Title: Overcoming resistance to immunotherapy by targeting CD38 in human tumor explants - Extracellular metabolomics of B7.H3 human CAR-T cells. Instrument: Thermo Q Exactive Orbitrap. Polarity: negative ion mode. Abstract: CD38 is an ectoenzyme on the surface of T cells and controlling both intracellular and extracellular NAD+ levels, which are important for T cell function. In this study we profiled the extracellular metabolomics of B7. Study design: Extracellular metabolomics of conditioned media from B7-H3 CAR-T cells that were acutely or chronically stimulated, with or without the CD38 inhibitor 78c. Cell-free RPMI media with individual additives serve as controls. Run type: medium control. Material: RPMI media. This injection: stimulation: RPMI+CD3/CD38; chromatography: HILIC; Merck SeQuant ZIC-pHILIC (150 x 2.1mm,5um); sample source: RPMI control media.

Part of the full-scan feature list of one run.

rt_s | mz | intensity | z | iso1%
560 | 128.048 | 5.6e5 | - | -
560 | 218.067 | 5.5e5 | - | -
560 | 187.072 | 5.3e5 | - | -
560 | 168.066 | 4.7e5 | - | -
560 | 126.019 | 4.3e5 | - | -
560 | 217.082 | 4.1e5 | - | -
560 | 372.971 | 3.6e5 | - | -
560 | 399.095 | 3.1e5 | - | -
560 | 461.168 | 3.1e5 | - | -
561 | 487.177 | 2.3e6 | 1 | 24
561 | 299.024 | 1.2e6 | - | -
561 | 98.025 | 1.0e6 | - | -
561 | 377.086 | 8.2e5 | - | -
561 | 215.067 | 8.1e5 | - | -
561 | 395.063 | 6.1e5 | - | -
561 | 454.137 | 5.6e5 | - | -
561 | 259.056 | 5.1e5 | - | -
561 | 185.041 | 4.9e5 | - | -
561 | 289.067 | 4.3e5 | - | -
561 | 229.044 | 3.4e5 | - | -
561 | 377.001 | 3.3e5 | - | -
563 | 142.998 | 2.6e6 | - | -
563 | 100.040 | 2.4e6 | - | -
563 | 319.078 | 1.2e6 | - | -
563 | 311.109 | 1.0e6 | - | -
563 | 294.993 | 1.0e6 | - | -
563 | 292.058 | 9.6e5 | - | -
563 | 466.123 | 5.9e5 | - | -
563 | 91.022 | 5.4e5 | - | -
563 | 144.066 | 5.3e5 | - | -
563 | 140.035 | 5.2e5 | - | -
563 | 257.077 | 5.0e5 | - | -
563 | 203.067 | 4.9e5 | - | -
563 | 137.072 | 4.5e5 | - | -
563 | 467.147 | 3.0e5 | - | -
563 | 244.093 | 2.8e5 | - | -
563 | 283.263 | 2.8e5 | - | -
564 | 348.062 | 9.1e5 | - | -
564 | 267.047 | 8.6e5 | - | -
564 | 126.056 | 7.9e5 | - | -
564 | 208.985 | 7.5e5 | - | -
564 | 371.083 | 7.0e5 | - | -
564 | 337.088 | 6.6e5 | - | -
564 | 189.040 | 6.2e5 | - | -
564 | 165.067 | 4.2e5 | - | -
564 | 163.113 | 4.0e5 | - | -
564 | 445.153 | 3.9e5 | - | -
565 | 299.097 | 2.8e6 | - | -
565 | 226.996 | 2.4e6 | - | -
565 | 116.071 | 1.4e6 | - | -
565 | 319.047 | 1.0e6 | - | -
565 | 228.993 | 9.9e5 | - | -
565 | 329.032 | 7.1e5 | - | -
565 | 131.040 | 6.6e5 | - | -
565 | 115.023 | 4.1e5 | - | -
565 | 358.057 | 4.1e5 | - | -
565 | 315.071 | 3.5e5 | - | -
565 | 344.043 | 3.5e5 | - | -
565 | 373.057 | 3.4e5 | - | -
565 | 391.051 | 3.2e5 | - | -
566 | 343.076 | 9.3e5 | - | -
566 | 300.039 | 8.5e5 | - | -
566 | 473.162 | 7.4e5 | - | -
566 | 374.053 | 6.0e5 | - | -
566 | 365.036 | 4.4e5 | - | -
566 | 450.105 | 3.9e5 | - | -
566 | 174.961 | 3.9e5 | - | -
566 | 188.019 | 3.8e5 | - | -
566 | 174.998 | 3.8e5 | - | -
566 | 231.062 | 3.5e5 | - | -
566 | 278.043 | 3.3e5 | - | -
567 | 285.081 | 1.4e6 | - | -
567 | 189.004 | 5.0e5 | - | -
567 | 305.062 | 4.9e5 | - | -
567 | 278.051 | 4.6e5 | - | -
567 | 325.041 | 4.5e5 | - | -
567 | 322.021 | 4.3e5 | - | -
567 | 267.091 | 3.9e5 | - | -
567 | 341.072 | 3.5e5 | - | -
567 | 517.140 | 3.0e5 | - | -
568 | 153.028 | 2.5e6 | - | -
568 | 374.041 | 2.2e6 | - | -
568 | 339.057 | 2.1e6 | - | -
568 | 201.021 | 1.5e6 | - | -
568 | 329.060 | 1.2e6 | 1 | 18
568 | 335.042 | 8.8e5 | - | -
568 | 278.002 | 8.6e5 | - | -
568 | 346.046 | 8.4e5 | - | -
568 | 111.020 | 8.4e5 | - | -
568 | 253.002 | 7.3e5 | - | -
568 | 132.043 | 7.1e5 | - | -
568 | 222.043 | 6.6e5 | - | -
568 | 123.056 | 6.3e5 | - | -
568 | 437.020 | 5.1e5 | - | -
568 | 171.026 | 4.5e5 | - | -
568 | 200.024 | 3.7e5 | - | -
568 | 169.002 | 3.3e5 | - | -
568 | 355.051 | 3.3e5 | - | -
568 | 443.078 | 2.9e5 | - | -
570 | 316.035 | 2.4e6 | - | -
570 | 452.095 | 1.3e6 | 1 | 20
570 | 373.038 | 1.0e6 | - | -
570 | 356.975 | 9.8e5 | - | -
570 | 130.998 | 8.7e5 | - | -
570 | 131.051 | 7.7e5 | - | -
570 | 357.027 | 4.1e5 | - | -
570 | 377.053 | 3.7e5 | - | -
570 | 234.991 | 3.3e5 | - | -
570 | 254.015 | 3.1e5 | - | -
571 | 123.902 | 5.3e5 | - | -
571 | 345.026 | 5.0e5 | - | -
571 | 112.988 | 4.3e5 | - | -
571 | 197.006 | 3.9e5 | - | -
571 | 345.063 | 3.1e5 | - | -
571 | 355.979 | 3.0e5 | - | -
572 | 157.050 | 3.1e5 | - | -
572 | 372.031 | 3.0e5 | - | -
572 | 340.060 | 3.0e5 | - | -
573 | 309.080 | 1.1e6 | - | -
573 | 577.233 | 7.8e5 | 3 | 113
573 | 337.077 | 7.6e5 | - | -
573 | 309.046 | 7.4e5 | - | -
573 | 349.041 | 5.7e5 | - | -
573 | 188.056 | 3.2e5 | - | -
574 | 866.357 | 1.2e6 | 2 | 98
574 | 166.054 | 8.3e5 | - | -
574 | 432.924 | 4.6e5 | - | -
575 | 367.105 | 7.6e5 | - | -
575 | 432.673 | 5.6e5 | 2 | 52
575 | 217.082 | 4.6e5 | - | -
578 | 385.062 | 8.6e5 | - | -
578 | 327.047 | 5.2e5 | - | -
578 | 243.062 | 5.0e5 | - | -
578 | 201.099 | 3.9e5 | - | -
578 | 366.067 | 3.7e5 | - | -
578 | 345.937 | 3.1e5 | - | -
580 | 324.093 | 1.1e6 | 1 | 12
580 | 194.045 | 4.3e5 | - | -
580 | 257.030 | 4.2e5 | - | -
581 | 337.041 | 1.7e6 | 1 | 13
581 | 265.082 | 1.7e6 | - | -
581 | 251.040 | 8.0e5 | - | -
581 | 177.040 | 6.8e5 | - | -
581 | 289.067 | 3.8e5 | - | -
582 | 343.030 | 8.1e5 | - | -
582 | 314.965 | 4.6e5 | - | -
582 | 103.999 | 4.2e5 | - | -
583 | 323.062 | 2.6e6 | 1 | 12
583 | 130.051 | 2.6e6 | - | -
583 | 133.014 | 2.3e6 | - | -
583 | 209.030 | 1.8e6 | 1 | 7
583 | 365.053 | 1.7e6 | 1 | 16
583 | 127.003 | 1.5e6 | - | -
583 | 193.035 | 1.0e6 | - | -
583 | 153.019 | 8.6e5 | - | -
583 | 284.098 | 7.8e5 | - | -
583 | 257.033 | 7.4e5 | - | -
583 | 333.027 | 7.1e5 | - | -
583 | 278.000 | 6.4e5 | - | -
583 | 320.061 | 6.1e5 | - | -
583 | 285.986 | 6.0e5 | - | -
583 | 236.987 | 5.4e5 | - | -
583 | 291.072 | 4.5e5 | - | -
583 | 351.037 | 3.5e5 | - | -
583 | 369.046 | 2.9e5 | - | -
583 | 191.028 | 2.8e5 | - | -
583 | 288.053 | 2.8e5 | - | -
584 | 219.051 | 2.4e6 | 1 | 12
584 | 246.042 | 2.1e6 | - | -
584 | 71.014 | 2.1e6 | - | -
584 | 305.051 | 1.6e6 | 1 | 12
584 | 201.040 | 1.4e6 | - | -
584 | 231.059 | 1.1e6 | - | -
584 | 171.030 | 1.1e6 | - | -
584 | 175.061 | 9.5e5 | - | -
584 | 190.035 | 9.4e5 | - | -
584 | 77.028 | 6.5e5 | - | -
584 | 446.151 | 6.1e5 | - | -
584 | 234.061 | 6.0e5 | - | -
584 | 382.100 | 5.5e5 | - | -
584 | 331.047 | 5.2e5 | - | -
584 | 159.041 | 4.8e5 | - | -
584 | 144.015 | 4.7e5 | - | -
584 | 364.057 | 4.5e5 | - | -
584 | 208.009 | 4.2e5 | - | -
584 | 204.051 | 4.1e5 | - | -
584 | 275.088 | 3.7e5 | - | -
584 | 144.028 | 3.7e5 | - | -
584 | 377.085 | 3.5e5 | - | -
584 | 72.009 | 3.5e5 | - | -
584 | 229.035 | 3.4e5 | - | -
584 | 249.061 | 3.0e5 | - | -
584 | 467.067 | 3.0e5 | - | -
584 | 176.056 | 2.9e5 | - | -
584 | 332.976 | 2.9e5 | - | -
584 | 191.010 | 2.7e5 | - | -
584 | 233.030 | 2.7e5 | - | -
586 | 203.019 | 1.4e6 | - | -
586 | 108.042 | 1.3e6 | - | -
586 | 217.063 | 1.1e6 | - | -
